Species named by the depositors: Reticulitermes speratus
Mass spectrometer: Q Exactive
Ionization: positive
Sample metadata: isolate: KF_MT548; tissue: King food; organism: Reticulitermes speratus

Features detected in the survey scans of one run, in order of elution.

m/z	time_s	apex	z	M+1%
342.967	159	7.0e4	-	-
341.924	159	6.0e4	-	-
287.243	159	5.8e4	-	-
357.877	159	5.7e4	-	-
403.820	159	5.3e4	-	-
304.287	159	5.3e4	-	-
449.815	159	5.0e4	-	-
223.169	159	4.9e4	-	-
408.813	159	4.9e4	-	-
369.170	159	4.5e4	-	-
332.207	159	4.4e4	-	-
300.921	159	4.4e4	-	-
302.197	159	4.3e4	-	-
285.894	159	4.1e4	-	-
328.011	159	3.8e4	-	-
252.196	159	3.8e4	-	-
446.196	159	3.6e4	-	-
232.170	159	3.1e4	-	-
328.892	159	3.0e4	-	-
286.025	159	3.0e4	-	-
259.205	159	2.8e4	-	-
281.101	159	2.8e4	-	-
245.138	159	2.7e4	-	-
265.216	159	2.5e4	-	-
409.823	159	2.4e4	-	-
247.169	159	2.1e4	-	-
305.232	161	1.1e5	-	-
304.277	161	1.1e5	-	-
289.889	161	9.9e4	-	-
251.200	161	9.9e4	-	-
406.817	161	9.3e4	-	-
287.208	161	8.9e4	-	-
388.844	161	8.8e4	-	-
234.947	161	8.6e4	-	-
325.178	161	8.5e4	-	-
301.201	161	6.7e4	-	-
349.947	161	5.2e4	-	-
344.967	161	4.7e4	-	-
262.165	161	4.3e4	-	-
318.191	161	4.2e4	-	-
373.851	161	3.9e4	-	-
525.773	161	3.9e4	-	-
246.134	161	2.7e4	-	-
371.243	161	2.5e4	-	-
223.133	161	2.2e4	-	-
243.195	161	2.1e4	-	-
365.228	163	9.2e4	-	-
320.207	163	9.0e4	-	-
248.186	163	8.8e4	-	-
449.149	163	8.1e4	-	-
279.094	163	5.4e4	-	-
276.181	163	5.3e4	-	-
257.190	163	5.3e4	-	-
311.945	163	3.5e4	-	-
227.164	163	3.3e4	-	-
249.148	163	2.5e4	-	-
252.217	165	5.3e4	-	-
237.112	165	5.2e4	-	-
260.149	165	3.6e4	-	-
240.039	165	3.4e4	-	-
248.113	165	2.8e4	-	-
236.149	165	2.4e4	-	-
359.890	165	2.3e4	-	-
287.235	167	1.1e5	-	-
303.218	167	7.3e4	-	-
231.159	167	6.2e4	-	-
303.237	167	4.8e4	-	-
249.185	167	4.5e4	-	-
225.148	167	4.2e4	-	-
244.155	167	2.8e4	-	-
286.201	167	2.3e4	-	-
244.020	167	2.1e4	-	-
239.200	169	3.9e4	-	-
333.974	169	3.8e4	-	-
239.149	169	2.7e4	-	-
305.236	171	7.9e4	-	-
314.944	171	7.2e4	-	-
266.123	171	4.5e4	-	-
239.164	171	4.4e4	-	-
356.279	171	4.3e4	-	-
316.938	171	3.4e4	-	-
360.954	171	3.1e4	-	-
236.222	171	3.0e4	-	-
464.873	171	2.3e4	-	-
241.180	173	4.2e4	-	-
237.149	173	3.5e4	-	-
338.208	173	2.8e4	-	-
304.389	173	2.5e4	-	-
388.254	173	2.5e4	-	-
269.247	173	2.3e4	-	-
267.159	173	2.1e4	-	-
251.037	173	2.1e4	-	-
314.196	175	9.7e4	-	-
304.282	175	7.4e4	-	-
338.907	175	5.2e4	-	-
326.254	175	5.1e4	-	-
245.175	175	3.2e4	-	-
252.123	175	2.7e4	-	-
304.183	178	9.4e4	-	-
304.292	178	8.6e4	-	-
304.927	178	5.3e4	-	-
336.238	178	4.6e4	-	-
287.275	178	4.5e4	-	-
447.843	178	3.3e4	-	-
340.906	178	2.9e4	-	-
287.163	178	2.7e4	-	-
229.180	178	2.4e4	-	-
341.904	179	3.1e4	-	-
429.871	179	3.0e4	-	-
474.805	179	2.7e4	-	-
226.159	179	2.3e4	-	-
315.940	179	2.2e4	-	-
236.173	179	2.1e4	-	-
319.186	181	9.9e4	-	-
287.208	181	8.2e4	-	-
436.270	181	3.7e4	-	-
305.303	181	3.0e4	-	-
251.939	181	2.8e4	-	-
398.922	181	2.1e4	-	-
381.311	183	3.5e4	-	-
290.970	183	2.6e4	-	-
313.144	183	2.4e4	-	-
320.907	183	2.3e4	-	-
243.159	183	2.3e4	-	-
238.138	185	6.1e4	-	-
447.347	185	2.9e4	-	-
279.232	185	2.4e4	-	-
275.201	185	2.2e4	-	-
263.959	185	2.2e4	-	-
247.097	185	2.1e4	-	-
238.188	187	3.6e4	-	-
271.190	187	3.0e4	-	-
346.032	187	2.7e4	-	-
336.008	189	7.7e4	-	-
386.253	189	3.4e4	-	-
460.874	189	2.2e4	-	-
238.064	191	1.1e5	-	-
243.043	191	5.7e4	-	-
287.177	191	4.1e4	-	-
290.231	191	3.7e4	-	-
241.002	191	3.7e4	-	-
448.902	191	3.1e4	-	-
330.966	193	1.1e5	-	-
358.996	193	1.0e5	-	-
346.939	193	9.7e4	-	-
224.012	193	8.8e4	-	-
458.874	193	7.3e4	-	-
402.821	193	7.0e4	-	-
371.851	193	6.7e4	-	-
342.968	193	6.6e4	-	-
305.899	193	6.0e4	-	-
254.212	193	5.7e4	-	-
261.959	193	5.6e4	-	-
317.985	193	5.5e4	-	-
333.962	193	5.2e4	-	-
234.956	193	5.0e4	-	-
509.872	193	4.0e4	-	-
464.874	193	3.9e4	-	-
299.913	193	3.4e4	-	-
371.243	193	3.2e4	-	-
388.342	193	3.0e4	-	-
320.885	193	2.9e4	-	-
439.892	193	2.6e4	-	-
476.776	193	2.3e4	-	-
625.237	193	2.2e4	-	-
336.967	196	3.5e4	-	-
511.328	196	2.7e4	-	-
307.976	197	5.7e4	-	-
237.164	197	4.2e4	-	-
287.171	197	3.9e4	-	-
302.935	197	3.8e4	-	-
317.150	199	9.1e4	-	-
526.838	199	6.4e4	-	-
555.853	199	5.5e4	-	-
527.859	199	5.4e4	-	-
380.017	199	5.3e4	-	-
451.815	199	3.8e4	-	-
249.944	199	3.3e4	-	-
287.277	199	3.2e4	-	-
315.940	199	3.1e4	-	-
305.309	199	2.3e4	-	-
630.771	201	8.4e4	-	-
318.154	201	3.4e4	-	-
494.812	201	3.3e4	-	-
531.853	201	2.7e4	-	-
345.018	203	4.2e4	-	-
308.012	203	3.9e4	-	-
393.065	203	2.9e4	-	-
338.209	203	2.8e4	-	-
316.002	203	2.7e4	-	-
232.006	203	2.3e4	-	-
433.842	205	3.6e4	-	-
274.940	205	3.2e4	-	-
291.990	205	2.7e4	-	-
255.944	206	3.1e4	-	-
313.028	206	3.0e4	-	-
287.243	208	3.3e4	-	-
273.917	208	2.4e4	-	-
355.877	210	1.1e5	-	-
371.851	210	5.2e4	-	-
305.899	210	4.8e4	-	-
417.847	210	4.3e4	-	-
304.324	210	3.3e4	-	-
320.885	210	2.8e4	-	-
444.405	210	2.7e4	-	-
425.815	210	2.4e4	-	-
428.173	210	2.3e4	-	-
420.319	210	2.2e4	-	-
523.773	212	4.0e4	-	-
275.973	212	3.6e4	-	-
299.913	212	2.9e4	-	-
360.955	212	2.7e4	-	-
269.175	212	2.7e4	-	-
423.845	212	2.5e4	-	-
329.934	212	2.1e4	-	-
304.287	214	4.8e4	-	-
322.939	214	2.6e4	-	-
296.972	214	2.1e4	-	-
227.201	216	6.8e4	-	-
244.227	216	2.6e4	-	-
295.003	217	2.3e4	-	-
234.019	217	2.2e4	-	-
343.997	217	2.1e4	-	-
447.347	220	3.2e4	-	-
334.222	220	2.8e4	-	-
359.890	220	2.4e4	-	-
231.971	221	6.0e4	-	-
350.060	221	3.9e4	-	-
259.966	223	2.7e4	-	-
304.198	225	9.5e4	-	-
432.238	225	4.7e4	-	-
305.055	225	2.8e4	-	-
279.982	225	2.2e4	-	-
375.898	227	2.8e4	-	-
285.893	227	2.4e4	-	-
347.946	229	1.0e5	-	-
375.863	229	6.1e4	-	-
371.851	229	6.0e4	-	-
305.898	229	5.8e4	-	-
472.805	229	4.4e4	-	-
300.921	229	2.9e4	-	-
373.851	229	2.6e4	-	-
439.892	229	2.3e4	-	-
304.312	231	7.7e4	-	-
304.194	232	1.1e5	1	21
304.309	232	8.5e4	-	-
287.173	232	3.2e4	-	-
348.987	232	2.2e4	-	-
302.973	234	5.4e4	-	-
287.273	234	3.8e4	-	-
287.074	234	3.6e4	-	-
257.090	234	2.3e4	-	-
348.939	234	2.2e4	-	-
368.985	236	2.7e4	-	-
794.325	236	2.1e4	-	-
474.805	236	2.1e4	-	-
293.997	237	3.6e4	-	-
628.184	239	6.6e4	-	-
251.143	239	6.2e4	-	-
272.997	239	2.7e4	-	-
333.227	239	2.2e4	-	-
316.987	241	3.1e4	-	-
676.298	241	2.7e4	-	-
306.928	241	2.5e4	-	-
265.216	241	2.4e4	-	-
388.254	241	2.3e4	-	-
392.815	241	2.2e4	-	-
314.850	241	2.1e4	-	-
287.166	243	3.5e4	-	-
401.262	243	2.4e4	-	-
350.253	243	2.3e4	-	-
347.946	245	1.0e5	-	-
402.821	245	4.8e4	-	-
289.927	245	3.0e4	-	-
270.206	245	2.6e4	-	-
307.899	245	2.1e4	-	-
342.968	246	3.9e4	-	-
269.247	246	2.4e4	-	-
310.201	248	6.9e4	-	-
293.175	248	3.2e4	-	-
488.088	248	2.6e4	-	-
315.996	248	2.2e4	-	-
225.102	250	3.2e4	-	-
322.939	250	2.7e4	-	-
266.938	252	4.0e4	-	-
477.224	252	2.9e4	-	-
407.875	252	2.4e4	-	-
538.144	252	2.3e4	-	-
304.292	252	2.1e4	-	-
304.183	253	5.9e4	-	-
295.227	256	2.4e4	-	-
335.222	256	2.2e4	-	-
292.913	256	2.2e4	-	-
304.282	258	4.6e4	-	-
625.237	258	2.8e4	-	-
222.113	258	2.7e4	-	-
357.928	258	2.7e4	-	-
349.997	258	2.3e4	-	-
447.844	258	2.2e4	-	-
265.216	258	2.1e4	-	-
290.196	260	5.1e4	-	-
287.168	260	2.5e4	-	-
316.002	260	2.3e4	-	-
347.946	262	9.1e4	-	-
275.938	262	7.8e4	-	-
305.899	262	5.7e4	-	-
273.169	262	5.2e4	-	-
296.965	262	3.1e4	-	-
472.805	262	2.8e4	-	-
382.839	262	2.3e4	-	-
485.834	262	2.1e4	-	-
460.874	263	2.2e4	-	-
331.962	263	2.1e4	-	-
304.287	265	3.5e4	-	-
408.813	265	2.1e4	-	-
302.197	265	2.1e4	-	-
373.901	267	2.4e4	-	-
533.843	268	2.1e4	-	-
409.175	270	2.7e4	-	-
287.175	270	2.2e4	-	-
425.149	272	7.6e4	-	-
380.949	272	2.2e4	-	-
252.881	272	2.2e4	-	-
304.292	273	5.6e4	-	-
236.222	273	2.3e4	-	-
352.180	273	2.2e4	-	-
294.207	275	9.4e4	-	-
277.180	275	6.4e4	-	-
221.117	275	4.2e4	-	-
343.295	275	4.0e4	-	-
678.364	275	3.5e4	-	-
355.877	277	8.3e4	-	-
314.850	277	3.0e4	-	-
347.946	279	6.7e4	-	-
312.217	279	3.1e4	-	-
230.248	279	2.7e4	-	-
392.993	279	2.4e4	-	-
485.834	279	2.3e4	-	-
387.146	279	2.1e4	-	-
304.319	281	2.7e4	-	-
316.284	284	2.3e4	-	-
907.260	284	2.2e4	-	-
316.002	286	2.1e4	-	-
304.190	288	1.1e5	1	18
304.298	288	8.8e4	-	-
304.312	288	7.5e4	-	-
287.170	288	2.6e4	-	-
527.859	288	2.2e4	-	-
352.180	289	4.7e4	-	-
311.152	289	2.6e4	-	-
244.227	290	6.5e4	-	-
362.165	290	5.1e4	-	-
287.208	290	4.9e4	-	-
486.100	290	3.0e4	-	-
304.199	292	7.3e4	-	-
313.144	292	2.1e4	-	-
347.946	296	9.0e4	-	-
326.920	296	7.4e4	-	-
305.899	296	5.8e4	-	-
375.863	296	4.1e4	-	-
300.921	296	2.8e4	-	-
407.875	296	2.4e4	-	-
297.243	296	2.3e4	-	-
251.128	298	8.9e4	-	-
239.128	299	4.4e4	-	-
492.749	303	2.3e4	-	-
509.872	303	2.1e4	-	-
439.892	303	2.1e4	-	-
429.871	305	2.4e4	-	-
357.236	305	2.2e4	-	-
280.248	306	3.7e4	-	-
360.955	308	2.1e4	-	-
347.946	310	7.6e4	-	-
555.853	310	5.3e4	-	-
324.217	310	5.0e4	-	-
304.322	310	2.2e4	-	-
527.859	310	2.2e4	-	-
230.890	310	2.1e4	-	-
906.260	312	3.2e4	-	-
478.179	312	2.5e4	-	-
309.948	312	2.1e4	-	-
447.844	312	2.1e4	-	-
332.279	314	7.8e4	-	-
386.209	314	4.7e4	-	-
420.319	314	2.6e4	-	-
316.285	315	4.8e4	-	-
369.182	315	3.2e4	-	-
327.904	315	2.3e4	-	-
298.274	317	2.7e4	-	-
287.243	317	2.3e4	-	-
290.231	317	2.2e4	-	-
346.222	319	3.7e4	-	-
292.913	319	2.2e4	-	-
293.962	320	3.9e4	-	-
304.186	322	8.1e4	-	-
336.931	325	2.6e4	-	-
347.946	327	1.0e5	-	-
326.920	327	6.7e4	-	-
297.083	327	4.2e4	-	-
360.954	327	2.6e4	-	-
